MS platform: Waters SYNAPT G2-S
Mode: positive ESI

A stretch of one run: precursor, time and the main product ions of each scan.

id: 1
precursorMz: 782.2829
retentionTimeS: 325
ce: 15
mass: [141.0661,185.0584,280.0475,287.0544,339.2920,345.1786,416.1007,439.2666,465.2289,472.5000,482.7788,497.3656,560.3235,562.6310,579.6915,594.7615,599.0661,612.0615,643.3470,662.6309,710.8714,726.3563,736.6077,736.9957,744.2476,756.6802,774.4309,782.2820]
RelativeIntensity: [0.563,1.000,0.664,0.624,0.644,0.624,0.704,0.644,0.583,0.604,0.563,0.644,0.684,0.664,0.604,0.926,0.563,0.745,0.745,0.845,0.745,0.583,0.604,0.725,0.604,0.946,0.704,0.989]

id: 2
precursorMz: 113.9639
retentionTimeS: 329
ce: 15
mass: [63.2391,72.9368,111.9935]
RelativeIntensity: [1.000,0.941,0.824]

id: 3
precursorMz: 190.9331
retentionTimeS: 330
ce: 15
mass: [72.9358,92.9680,97.0998,107.0463,123.9574,129.9832,134.8933,141.8650,147.0909,165.0709]
RelativeIntensity: [0.485,0.333,0.311,0.422,0.667,0.778,0.489,0.333,1.000,0.978]

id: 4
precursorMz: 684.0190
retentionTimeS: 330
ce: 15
mass: [107.0476,115.0897,120.0780,129.1003,132.0471,164.9241,176.0841,185.0869,202.0885,230.1532,266.1256,280.7697,293.1629,319.0456,350.2432,381.1310,441.7028,490.7746,493.1051,499.3546,503.2512,579.6338,587.6272,593.6293,596.7655,622.2960,639.2808,663.3005]
RelativeIntensity: [0.318,0.398,0.259,0.284,0.273,0.284,0.250,0.500,0.250,0.500,0.364,0.193,0.273,0.216,0.250,0.239,0.216,0.227,0.250,0.239,0.682,0.352,0.227,0.352,0.318,0.205,1.000,0.352]

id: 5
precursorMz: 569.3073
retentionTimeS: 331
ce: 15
mass: [52.8950,129.1003,129.1052,143.1535,168.1060,186.1332,209.1746,224.1406,226.1192,244.1276,280.2654,294.1778,349.8263,352.9162,367.0550,381.1487,397.7515,409.7407,416.7159,418.2386,435.1904,447.8742,453.2090,484.8238,494.3045,497.2651,502.7898,564.8051]
RelativeIntensity: [0.815,0.494,0.713,0.533,0.641,0.446,0.457,0.554,0.859,0.772,0.620,0.565,0.457,0.435,0.804,0.446,0.533,0.489,0.446,0.717,0.446,0.446,0.565,0.500,1.000,0.576,0.489,0.554]

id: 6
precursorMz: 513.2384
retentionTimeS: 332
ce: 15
mass: [104.9751,110.0746,126.9193,136.0772,162.1013,212.1163,217.0936,218.1024,226.1213,237.1214,237.1256,242.1769,254.1136,268.0329,272.7708,285.1304,313.1301,337.3182,344.6914,366.8630,397.3909,400.1529,421.2719,449.8051,471.2592,497.8580,499.2291,511.0906]
RelativeIntensity: [0.243,0.583,0.190,0.649,0.328,0.590,0.203,0.216,0.196,0.397,1.000,0.177,0.203,0.184,0.184,0.338,0.308,0.190,0.282,0.308,0.177,0.236,0.184,0.439,0.236,0.289,0.256,0.275]

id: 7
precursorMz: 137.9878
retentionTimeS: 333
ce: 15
mass: [98.9624]
RelativeIntensity: [1.000]

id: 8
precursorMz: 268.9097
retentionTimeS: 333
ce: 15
mass: [91.0539,97.9695,107.0002,130.9113,139.8683,140.9135,149.9077,155.1384,155.8608,156.8928,162.1044,165.0744,166.9325,168.9310,172.8532,173.8735,174.0794,190.1231,190.9814,200.9865,204.8257,212.9230,214.8311,229.1183,229.1610,251.8643,261.2008,263.1132]
RelativeIntensity: [0.549,0.569,0.471,0.510,0.863,0.386,0.490,0.294,0.392,0.294,0.371,0.314,0.529,0.294,0.373,0.373,0.471,0.386,0.314,0.333,0.412,0.647,0.627,0.510,0.333,0.627,0.431,1.000]

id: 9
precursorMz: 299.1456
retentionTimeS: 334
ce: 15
mass: [103.8704,126.9697,129.8786,131.8801,134.9764,136.0624,137.9662,149.9794,150.9136,162.0825,164.9219,180.8636,191.9324,200.8397,208.8789,211.0359,213.0916,215.8649,220.8711,254.1049,264.8157,299.1466]
RelativeIntensity: [0.071,0.076,0.104,0.066,0.118,0.071,0.118,1.000,0.368,0.090,0.118,0.189,0.104,0.090,0.066,0.071,0.132,0.123,0.113,0.066,0.090,0.439]

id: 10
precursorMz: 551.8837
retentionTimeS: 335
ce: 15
mass: [91.0548,102.0571,111.8906,114.1411,120.0811,172.8319,175.0658,222.2092,225.8126,240.2740,242.2105,252.8887,255.1895,274.1655,371.8613,371.9499,386.2856,393.2888,398.2986,399.1502,408.2058,424.3933,438.1142,490.2602,495.5688,513.7945,543.0322,549.0172]
RelativeIntensity: [0.343,0.358,0.358,0.321,0.956,0.358,0.358,0.321,0.438,0.562,0.431,0.482,0.328,0.328,1.000,0.328,0.328,0.569,0.365,0.328,0.511,0.416,0.328,0.533,0.613,0.328,0.328,0.482]

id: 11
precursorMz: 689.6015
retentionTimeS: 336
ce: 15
mass: [72.0805,159.1127,164.9179,172.0641,216.1123,227.7956,272.0517,315.1376,338.2540,380.8813,404.7614,424.0595,428.1566,512.2693,519.2820,526.9026,528.6536,530.2032,568.7303,620.0480,631.0114,663.8456,666.4903,682.4067,683.3079,685.1012,685.3525,689.6048]
RelativeIntensity: [0.350,0.918,0.485,0.402,0.309,0.350,0.433,0.361,0.320,0.629,0.382,0.412,0.350,0.361,0.361,0.320,0.433,0.485,0.371,0.361,0.774,0.495,1.000,0.464,0.371,0.825,0.969,0.722]

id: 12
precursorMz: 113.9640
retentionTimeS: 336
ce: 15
mass: [70.9409,71.7296,74.3143]
RelativeIntensity: [0.633,0.467,1.000]

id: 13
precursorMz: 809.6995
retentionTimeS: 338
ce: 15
mass: [120.0816,178.1387,183.9827,339.1416,343.1832,344.1105,362.0966,404.1549,426.6747,431.1299,469.1902,509.2451,509.9785,513.1663,525.5954,529.7492,624.2823,634.1592,639.9426,641.0167,642.3500,652.8134,696.2173,717.7013,753.5838,776.3796,789.7573,805.3797]
RelativeIntensity: [0.547,0.640,0.507,0.586,1.000,0.467,0.480,0.600,0.653,0.480,0.626,0.813,0.640,0.480,0.480,0.560,0.480,0.626,0.493,0.600,0.680,0.854,0.600,0.987,0.533,0.733,0.586,0.453]

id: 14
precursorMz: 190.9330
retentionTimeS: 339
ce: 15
mass: [72.9368,111.9646,123.9554,132.9033,136.1011,145.9102,168.8988,173.9347]
RelativeIntensity: [0.269,0.344,0.942,1.000,0.614,0.846,0.404,0.365]

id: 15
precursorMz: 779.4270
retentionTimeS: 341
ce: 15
mass: [84.0818,120.0786,226.1177,227.1026,242.1477,244.1721,391.1979,505.2827,532.3898,533.5860,542.5669,577.2839,617.2250,643.3068,645.6185,651.8462,664.3528,672.4850,707.6656,726.1616,734.0394,740.8732,758.6533,765.3831,770.0580,775.3907,779.4250,779.4384]
RelativeIntensity: [0.139,0.219,0.106,0.090,0.090,0.123,0.111,0.100,0.118,0.141,0.175,0.173,0.110,0.121,0.095,0.118,0.126,0.106,0.133,0.146,0.093,0.108,0.106,0.159,0.159,0.118,1.000,0.523]

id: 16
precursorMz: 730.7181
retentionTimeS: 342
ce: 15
mass: [84.0792,127.0888,129.1036,140.0730,207.0897,225.1266,293.1631,302.0988,345.6697,386.9691,462.0640,475.1987,518.1570,552.1741,593.7561,634.2668,666.3745,672.1779,687.0090,689.3886,695.8486,706.3704,708.8248,715.8653,717.3100,727.3046,730.7081,730.7233]
RelativeIntensity: [0.745,0.301,0.398,0.339,0.354,0.415,0.377,0.294,0.460,0.415,0.362,0.438,0.309,0.302,0.400,0.543,0.370,0.656,0.354,0.558,0.370,0.814,0.332,0.385,0.347,0.324,1.000,0.463]

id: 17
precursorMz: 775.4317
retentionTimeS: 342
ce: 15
mass: [86.0970,110.0696,143.0816,194.1340,257.1370,354.2123,437.1715,539.7807,585.3293,659.8358,668.2890,679.3015,699.8179,703.4061,714.3196,719.3447,730.6562,740.3148,744.0547,747.9866,748.4569,751.3882,757.5740,758.4121,758.7817,768.9062,772.5731,775.4343]
RelativeIntensity: [0.298,0.266,0.253,0.227,0.276,0.227,0.222,0.391,0.249,0.249,0.227,0.293,0.583,0.613,0.236,0.316,0.280,0.289,0.303,0.333,0.249,0.342,0.267,0.311,0.302,0.396,0.627,1.000]

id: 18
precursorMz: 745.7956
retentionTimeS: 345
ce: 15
mass: [110.0701,129.1020,185.0906,190.0486,226.2496,237.1231,373.7393,384.1025,513.2750,615.2989,616.9862,618.9844,632.3024,648.3568,653.1666,668.3252,670.8866,704.0989,704.6790,713.8785,715.0740,719.1674,727.7820,728.3083,729.7698,730.7532,732.3527,742.5364]
RelativeIntensity: [0.485,1.000,0.309,0.364,0.323,0.396,0.332,0.304,0.401,0.479,0.396,0.300,0.396,0.540,0.789,0.313,0.447,0.300,0.396,0.341,0.959,0.364,0.466,0.337,0.401,0.337,0.729,0.466]

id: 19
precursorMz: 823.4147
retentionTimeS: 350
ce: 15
mass: [70.0659,84.0811,86.0972,120.0802,129.1025,670.6357,703.3430,726.1237,748.4291,760.4426,778.5404,804.5260,806.5822,809.3950,809.7728,812.8815,813.4892,813.7937,815.5666,816.2081,816.6078,816.6268,817.7847,820.0148,820.1991,820.4139,820.5804,821.7643]
RelativeIntensity: [0.726,0.882,0.654,1.000,0.651,0.885,0.697,0.535,0.751,0.563,0.455,0.845,0.643,0.968,0.462,0.451,0.661,0.636,0.469,0.778,0.647,0.487,0.740,0.744,0.874,0.517,0.502,0.491]

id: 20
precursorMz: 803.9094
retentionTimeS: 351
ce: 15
mass: [84.0798,86.0969,110.0713,120.0823,129.1044,682.7477,734.7696,736.7715,742.1561,758.5969,768.3569,776.6707,790.5185,791.4067,792.2415,793.5077,794.9186,796.1974,797.8683,798.1165,800.7737,801.3885,801.5161,801.6584,801.7818,801.8920,802.2834,803.9117]
RelativeIntensity: [0.438,0.443,1.000,0.370,0.767,0.346,0.443,0.329,0.393,0.346,0.382,0.374,0.376,0.362,0.360,0.481,0.409,0.349,0.338,0.805,0.385,0.371,0.400,0.595,0.415,0.473,0.437,0.880]

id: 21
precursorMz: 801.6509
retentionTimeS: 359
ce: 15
mass: [84.0810,86.0971,110.0717,120.0815,129.1007,129.1048,136.0771,226.1182,705.3234,746.3719,767.7858,768.6075,770.9852,771.3782,771.9767,772.0522,783.9363,786.1900,791.0075,791.0446,792.2067,792.4955,795.0515,799.6553,799.7845,799.9083,799.9887,801.6479]
RelativeIntensity: [0.479,0.299,0.344,0.424,0.326,0.315,0.174,0.275,0.191,0.174,0.252,0.281,0.234,0.177,0.179,0.199,0.317,0.259,0.243,0.192,0.178,0.301,0.341,0.261,0.181,0.262,0.353,1.000]

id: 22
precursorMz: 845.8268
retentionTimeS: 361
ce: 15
mass: [72.0817,84.0810,86.0966,110.0714,120.0817,129.1034,185.1656,195.0881,226.1169,803.7875,816.5927,826.2209,827.9417,829.2659,835.5128,838.5394,842.2204,842.8320,843.0217,843.8367,843.9670,844.1334,844.2337,844.2656,844.2849,844.3256,845.8275]
RelativeIntensity: [0.030,0.090,0.048,0.063,0.066,0.090,0.049,0.035,0.028,0.031,0.045,0.029,0.030,0.030,0.028,0.030,0.030,0.029,0.029,0.037,0.047,0.073,0.036,0.029,0.077,0.034,1.000]

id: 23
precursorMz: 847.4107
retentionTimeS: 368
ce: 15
mass: [70.0642,84.0455,84.0804,86.0962,110.0711,120.0807,129.1018,136.0759,237.1288,589.1173,744.2355,766.5750,779.2924,816.7386,816.8474,820.0760,828.2166,829.7911,839.2902,839.3711,839.8285,843.9536,844.4092,844.4506,844.8173,844.9968,845.8243,847.3995]
RelativeIntensity: [0.466,0.642,0.861,0.525,1.000,0.806,0.431,0.382,0.369,0.402,0.357,0.485,0.394,0.433,0.462,0.420,0.473,0.378,0.382,0.390,0.404,0.659,0.396,0.360,0.390,0.578,0.473,0.406]

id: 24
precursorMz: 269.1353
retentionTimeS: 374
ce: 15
mass: [95.0849,109.1026,114.1061,119.0885,121.0149,129.0705,133.0004,149.0575,153.0246,155.0380,165.0192,168.0675,169.0774,183.0716,184.8389,209.0488,210.0716,215.0651,227.0615,248.1584,265.8657,269.1357]
RelativeIntensity: [0.036,0.055,0.018,0.024,0.020,0.021,0.034,0.029,0.026,0.017,0.016,0.018,0.015,0.023,0.025,0.027,0.015,0.022,0.037,0.019,0.023,1.000]

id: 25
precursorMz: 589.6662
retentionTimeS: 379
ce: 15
mass: [50.0007,51.8979,54.0790,62.0153,68.0988,71.0686,71.0758,71.9229,72.0444,72.9900,74.8881,75.0016,78.0471,78.8885,85.8894,86.0968,89.9496,103.1160,103.9322,105.9180,110.9310,111.0005,124.1060,129.9860,135.0349,159.9563,192.8612,283.8090]
RelativeIntensity: [0.885,0.568,0.568,0.555,0.572,0.472,0.687,0.624,0.487,0.440,0.651,0.639,0.616,0.746,0.489,0.499,0.496,0.605,0.416,0.442,1.000,0.461,0.522,0.658,0.560,0.521,0.454,0.542]

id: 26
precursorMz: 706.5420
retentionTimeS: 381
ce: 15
mass: [70.0652,84.0809,86.0956,110.0707,114.0908,120.0822,129.1038,169.1356,201.1219,209.1048,212.1395,221.1265,226.1174,507.0418,612.3354,617.9262,628.3042,629.3196,632.4258,645.0398,660.6422,666.2276,668.3654,671.7032,683.3370,700.8837,704.1269,704.2051]
RelativeIntensity: [0.398,0.680,0.505,0.732,0.363,0.825,0.693,0.307,1.000,0.300,0.300,0.405,0.343,0.324,0.342,0.349,0.307,0.318,0.337,0.432,0.363,0.464,0.447,0.363,0.589,0.303,0.352,0.352]

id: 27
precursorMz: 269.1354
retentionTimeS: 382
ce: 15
mass: [60.9086,64.8999,67.9723,69.0058,69.0490,80.0540,80.1158,88.1124,90.9809,91.9606,101.8652,104.9842,131.9737,141.0381,147.0032,147.1857,174.0110,176.8261,179.1917,183.8819,186.9184,199.0598,206.9709,211.1463,227.9422,235.9481,236.1612,269.1364]
RelativeIntensity: [0.448,1.000,0.218,0.557,0.214,0.591,0.193,0.194,0.341,0.622,0.265,0.250,0.638,0.329,0.232,0.373,0.212,0.259,0.298,0.266,0.214,0.503,0.364,0.195,0.222,0.257,0.222,0.578]

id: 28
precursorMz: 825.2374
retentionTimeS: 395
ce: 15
mass: [58.0893,66.8833,79.8926,82.9632,84.0445,95.9628,110.0716,129.1028,130.0501,137.1017,140.8315,147.0761,175.9818,178.1500,211.1217,285.1525,340.8864,347.8087,745.8928,746.3901,753.3875,754.3914,778.2231,792.6181,792.8260,808.9738,809.8041,821.8324]
RelativeIntensity: [0.387,0.847,0.532,0.775,0.638,0.428,0.546,0.463,1.000,0.661,0.451,0.739,0.389,0.374,0.577,0.426,0.483,0.389,0.945,0.571,0.730,0.690,0.450,0.646,0.382,0.366,0.412,0.740]

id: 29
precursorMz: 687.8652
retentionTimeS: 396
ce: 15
mass: [84.0454,86.0979,110.0705,129.1028,150.0544,153.1021,211.1162,215.1233,215.1388,237.1405,280.1660,309.1549,358.1678,370.2212,417.7069,497.6046,513.7832,552.2974,567.2926,569.8167,575.3167,614.8304,615.3472,642.6873,648.8458,655.3485,676.6855,684.6931]
RelativeIntensity: [0.673,0.761,0.543,0.790,0.652,0.711,0.629,0.449,0.761,0.630,0.449,0.659,0.464,0.471,0.732,1.000,0.449,0.667,0.587,0.543,0.478,0.920,0.717,0.587,0.486,0.667,0.768,0.681]

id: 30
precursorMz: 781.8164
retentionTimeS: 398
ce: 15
mass: [70.0666,83.0611,84.0812,86.0958,109.0787,120.0800,125.0017,129.1019,130.0520,167.0957,226.1184,236.0614,441.7260,456.2443,537.3255,576.0726,593.7981,613.3275,621.3178,628.0197,641.6059,701.3481,712.3844,730.1896,754.1600,763.6005,778.3931,779.9130]
RelativeIntensity: [0.895,0.457,0.667,0.989,0.457,1.000,0.451,0.622,0.432,0.552,0.451,0.444,0.521,0.444,0.444,0.495,0.438,0.514,0.616,0.444,0.571,0.635,0.622,0.482,0.686,0.647,0.444,0.470]

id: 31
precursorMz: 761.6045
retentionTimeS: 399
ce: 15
mass: [70.0657,86.0978,166.0544,172.0798,181.0607,184.0736,195.0876,201.0954,231.1260,422.2454,437.7196,471.0902,521.2112,553.3235,561.5381,564.2943,601.7133,609.3403,619.2303,629.1587,633.2609,634.8309,671.6133,687.3698,709.6219,711.7988,729.3169,738.4048]
RelativeIntensity: [0.728,0.493,0.635,0.641,0.612,0.826,0.708,0.573,0.657,0.563,0.728,0.466,0.553,0.825,0.543,0.961,0.660,0.456,0.738,0.825,0.602,0.563,0.515,1.000,0.796,0.485,0.622,0.592]

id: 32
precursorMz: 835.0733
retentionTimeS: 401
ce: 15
mass: [84.0441,84.0816,86.0967,120.0806,159.0915,240.1352,258.1507,426.2321,547.5312,652.2214,709.3165,761.5134,767.1712,787.9128,802.7044,811.3286,812.4203,817.0862,818.7787,829.0616,829.0795,829.4062,829.5203,830.0688,830.0932,833.0053,833.3466,835.0750]
RelativeIntensity: [0.416,0.526,0.450,0.463,0.382,0.374,0.269,0.284,0.408,0.268,0.326,0.642,0.613,0.276,0.429,0.308,0.389,0.276,0.284,0.414,0.393,0.329,0.311,0.296,0.377,0.416,0.574,1.000]

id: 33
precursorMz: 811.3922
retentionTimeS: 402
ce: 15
mass: [70.0646,84.0444,86.0973,110.0712,120.0806,129.1042,141.0693,150.0656,184.0719,184.0778,625.2751,652.3647,661.9616,670.6880,675.8239,679.1516,702.7094,703.1636,704.8607,718.3130,749.9362,758.3862,763.4161,764.1686,767.7538,771.8356,800.4336,801.5884]
RelativeIntensity: [0.602,0.758,0.367,0.735,0.818,0.347,0.561,0.347,1.000,0.417,0.343,0.392,0.484,0.460,0.436,0.533,0.404,0.339,0.602,0.682,0.844,0.658,0.408,0.489,0.525,0.662,0.476,0.670]

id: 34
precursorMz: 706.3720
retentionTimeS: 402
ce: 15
mass: [66.8833,84.0800,86.0952,89.0608,110.0705,129.1007,187.1083,217.1367,260.1379,329.3243,332.7619,335.1374,342.1787,354.2018,360.6850,413.2167,417.7256,432.2273,468.7708,482.7589,581.3312,582.3102,624.3643,628.8284,639.3984,686.0210,689.7787,693.1923]
RelativeIntensity: [0.896,0.360,0.352,0.616,0.840,0.552,0.432,0.464,0.336,0.400,0.344,0.448,0.608,0.360,0.360,0.472,0.720,0.624,0.440,0.736,0.776,0.368,0.352,0.432,0.656,0.728,0.376,1.000]

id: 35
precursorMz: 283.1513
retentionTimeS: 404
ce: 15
mass: [50.9903,54.0312,64.0669,68.0789,74.8729,75.8843,76.1106,76.9970,84.9500,84.9572,87.1217,91.0925,97.9607,109.8973,110.0677,110.1325,122.1012,138.9976,148.1182,157.8207,163.8634,169.9238,172.0100,194.1492,197.9715,198.8221,270.2941,283.1509]
RelativeIntensity: [0.038,0.185,0.063,0.068,0.037,0.040,0.081,0.060,0.090,0.036,0.039,0.061,0.034,0.050,0.070,0.031,0.067,0.043,0.108,0.034,0.047,0.058,0.033,0.044,0.048,0.030,0.074,1.000]

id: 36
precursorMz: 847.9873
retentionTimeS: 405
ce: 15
mass: [84.0796,86.0972,110.0711,120.0797,129.1031,295.3024,674.1746,734.1368,747.9009,758.3613,786.8865,794.6837,798.9041,804.4218,810.5900,812.5356,812.8325,817.0706,822.6841,827.7120,831.5684,832.5912,834.0082,836.4645,837.3696,839.2042,842.5020,844.7013]
RelativeIntensity: [0.445,0.587,0.694,0.414,0.450,0.539,0.577,0.416,0.451,0.714,0.491,0.471,0.412,0.424,0.750,0.556,0.772,0.374,0.424,1.000,0.414,0.496,0.431,0.732,0.366,0.404,0.887,0.411]

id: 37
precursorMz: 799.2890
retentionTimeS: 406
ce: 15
mass: [86.0963,129.1012,239.1426,246.9702,268.1289,594.9563,657.4748,664.4954,676.3301,684.4934,696.1901,712.2610,717.3668,719.8386,726.5297,743.1159,753.0263,755.2379,755.3596,763.3541,768.6226,775.0821,779.8766,783.4286,784.5603,787.3619,792.8831,797.4146]
RelativeIntensity: [0.783,0.620,0.369,0.670,0.424,0.365,1.000,0.335,0.601,0.680,0.355,0.882,0.488,0.360,0.630,0.399,0.438,0.434,0.394,0.547,0.345,0.473,0.404,0.374,0.360,0.591,0.473,0.448]

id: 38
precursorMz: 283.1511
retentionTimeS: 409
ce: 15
mass: [52.0407,53.0126,53.0594,55.0022,57.0816,62.0566,64.0036,67.0459,67.9301,70.8862,70.9930,71.9289,72.0864,74.0725,75.9720,77.9077,84.9725,87.9468,91.1096,96.0819,112.0737,122.8674,127.1341,148.1655,153.1276,158.9758,238.7316,283.1512]
RelativeIntensity: [0.317,0.417,0.380,0.539,0.562,0.244,0.352,0.710,0.271,0.379,0.240,0.260,0.232,0.224,0.305,0.220,0.285,0.240,0.234,0.330,0.472,0.326,0.364,0.244,0.350,0.242,0.258,1.000]

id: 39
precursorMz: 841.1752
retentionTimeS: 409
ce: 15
mass: [110.0710,129.0668,129.1029,159.0928,181.0637,611.0623,715.0688,728.0704,730.6462,752.8889,753.5546,759.9095,771.0996,783.1169,793.7207,798.3027,805.1154,810.8598,813.1356,813.4395,819.7256,822.0221,829.1516,829.9049,831.1899,834.2082,837.4713,837.5029]
RelativeIntensity: [0.401,0.438,0.896,0.411,0.504,0.458,0.465,0.448,0.552,0.529,0.515,0.535,0.471,0.471,0.498,0.407,1.000,0.596,0.556,0.453,0.693,0.609,0.623,0.444,0.721,0.609,0.525,0.401]

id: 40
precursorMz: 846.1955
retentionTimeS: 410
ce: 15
mass: [84.0806,120.0813,129.1038,173.1278,427.4222,626.7699,680.0243,687.8710,723.6065,754.3820,755.8242,766.4630,768.1193,775.4376,791.4183,814.3944,817.1009,821.4365,828.6641,829.2474,831.9904,834.0487,838.6263,840.1274,841.6801,842.6499,842.8180,842.9455]
RelativeIntensity: [0.430,0.554,0.411,0.388,0.599,0.592,0.433,0.663,0.621,0.424,0.414,0.376,1.000,0.440,0.924,0.733,0.713,0.395,0.609,0.478,0.382,0.401,0.516,0.436,0.529,0.424,0.443,0.385]

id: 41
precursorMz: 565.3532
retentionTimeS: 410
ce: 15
mass: [255.0867,305.1310,471.2339,565.3539]
RelativeIntensity: [0.007,0.010,0.005,1.000]

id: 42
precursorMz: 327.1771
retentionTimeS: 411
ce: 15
mass: [103.0539,116.1562,121.0685,124.9899,131.0906,149.9053,153.0221,154.1353,169.9069,177.0571,185.0902,187.1008,190.1594,192.8664,209.8743,210.0762,225.1072,227.8833,232.8324,235.0432,239.0665,250.0631,256.0664,269.1399,284.2569,312.2856,315.0475,327.1772]
RelativeIntensity: [0.053,0.047,0.043,0.047,0.110,0.112,0.086,0.061,0.045,0.049,0.047,0.126,0.077,0.047,0.113,0.053,0.063,0.047,0.045,0.088,0.084,0.189,0.065,0.067,0.088,0.110,0.135,1.000]

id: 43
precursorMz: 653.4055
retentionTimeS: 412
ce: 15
mass: [58.9116,66.0559,86.0769,91.9056,114.9491,120.1136,120.9758,124.0042,653.4056]
RelativeIntensity: [0.010,0.013,0.008,0.021,0.005,0.005,0.006,0.008,1.000]

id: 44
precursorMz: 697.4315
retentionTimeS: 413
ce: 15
mass: [158.1090,697.4329]
RelativeIntensity: [0.009,1.000]

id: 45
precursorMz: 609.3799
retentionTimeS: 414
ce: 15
mass: [103.8765,298.7051,359.0729,430.1676,505.3475,573.6251,609.3804]
RelativeIntensity: [0.014,0.008,0.018,0.005,0.007,0.006,1.000]

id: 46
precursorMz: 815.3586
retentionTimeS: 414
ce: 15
mass: [120.0809,129.1054,184.0717,371.0767,415.2005,517.2521,540.6740,548.4798,587.8089,588.9824,649.4720,688.0297,695.8297,715.2768,728.5936,750.3602,752.0449,752.3839,754.9832,765.4708,766.4344,779.3760,780.3862,801.4345,805.1812,806.4390,815.3464,815.3596]
RelativeIntensity: [0.141,0.164,0.099,0.077,0.081,0.081,0.080,0.090,0.095,0.084,0.197,0.094,0.091,0.152,0.117,0.120,0.098,0.125,0.150,0.085,0.077,0.117,0.182,0.123,0.108,0.103,0.343,1.000]

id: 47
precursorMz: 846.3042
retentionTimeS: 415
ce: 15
mass: [129.1014,241.9104,280.1302,508.5980,590.6092,619.7670,626.3224,652.8869,752.3972,757.6228,760.5632,760.7953,768.7585,781.9411,790.3835,796.4172,798.8252,807.3998,808.2360,815.7722,817.2637,819.5801,822.9937,825.4128,828.8413,832.4456,832.6273,843.8067]
RelativeIntensity: [0.365,0.761,0.400,0.447,0.307,1.000,0.314,0.382,0.382,0.507,0.500,0.400,0.321,0.432,0.350,0.425,0.611,0.450,0.389,0.329,0.489,0.414,0.361,0.550,0.647,0.443,0.607,0.582]

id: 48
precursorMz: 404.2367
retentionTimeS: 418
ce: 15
mass: [118.0669,133.0852,156.9808,160.0907,169.1022,177.0118,186.0767,187.1486,202.1541,230.1538,234.9567,258.1121,264.1240,283.9852,286.0044,287.1467,294.0396,306.1350,328.1635,344.1277,361.2080,373.1808,378.4356,383.9466,390.2047,391.1525,404.2320,404.2428]
RelativeIntensity: [0.038,0.034,0.030,0.039,0.036,0.056,0.035,0.029,0.030,0.040,0.031,0.025,0.029,0.043,0.034,0.025,0.027,0.040,0.042,0.025,0.028,0.045,0.026,0.034,0.028,0.026,0.591,1.000]

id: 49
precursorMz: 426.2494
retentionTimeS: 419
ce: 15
mass: [89.0606,109.1022,137.0949,141.0694,149.1310,164.9217,182.0148,197.0899,211.0895,217.1490,256.8947,262.9813,267.2442,273.0803,281.0348,287.0547,302.9600,307.9097,313.0361,317.8724,327.0191,329.0486,351.2249,358.8576,372.9892,373.1989,404.2143,426.2503]
RelativeIntensity: [0.010,0.024,0.017,0.009,0.010,0.025,0.011,0.015,0.012,0.017,0.011,0.016,0.016,0.014,0.014,0.009,0.012,0.021,0.011,0.015,0.016,0.011,0.009,0.010,0.010,0.010,0.016,1.000]

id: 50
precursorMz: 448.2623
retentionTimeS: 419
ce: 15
mass: [89.0598,173.1358,187.0619,211.1492,214.8836,234.1526,237.0795,247.0826,273.0958,298.1323,309.9826,320.8620,326.0111,343.0827,343.1044,347.1715,376.1587,379.1289,389.9751,402.2429,404.2389,410.7418,417.4618,423.2021,431.1696,431.2730,440.0168,448.2621]
RelativeIntensity: [0.011,0.009,0.014,0.008,0.007,0.008,0.008,0.007,0.007,0.010,0.007,0.008,0.007,0.008,0.007,0.007,0.009,0.007,0.010,0.008,0.007,0.012,0.007,0.014,0.009,0.008,0.013,1.000]

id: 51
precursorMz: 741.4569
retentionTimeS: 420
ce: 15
mass: [97.0754,104.0523,110.0703,130.0631,170.1290,190.0796,209.1205,239.1035,243.0693,298.1058,355.2195,400.1591,403.6502,412.2566,414.1769,494.2354,510.2473,518.3217,547.3000,556.8529,587.3370,588.2056,605.7810,622.6349,629.7994,652.3093,711.4198,741.4562]
RelativeIntensity: [0.013,0.025,0.013,0.015,0.021,0.013,0.016,0.012,0.015,0.015,0.021,0.013,0.015,0.014,0.012,0.013,0.016,0.015,0.012,0.013,0.018,0.014,0.013,0.015,0.032,0.013,0.020,1.000]
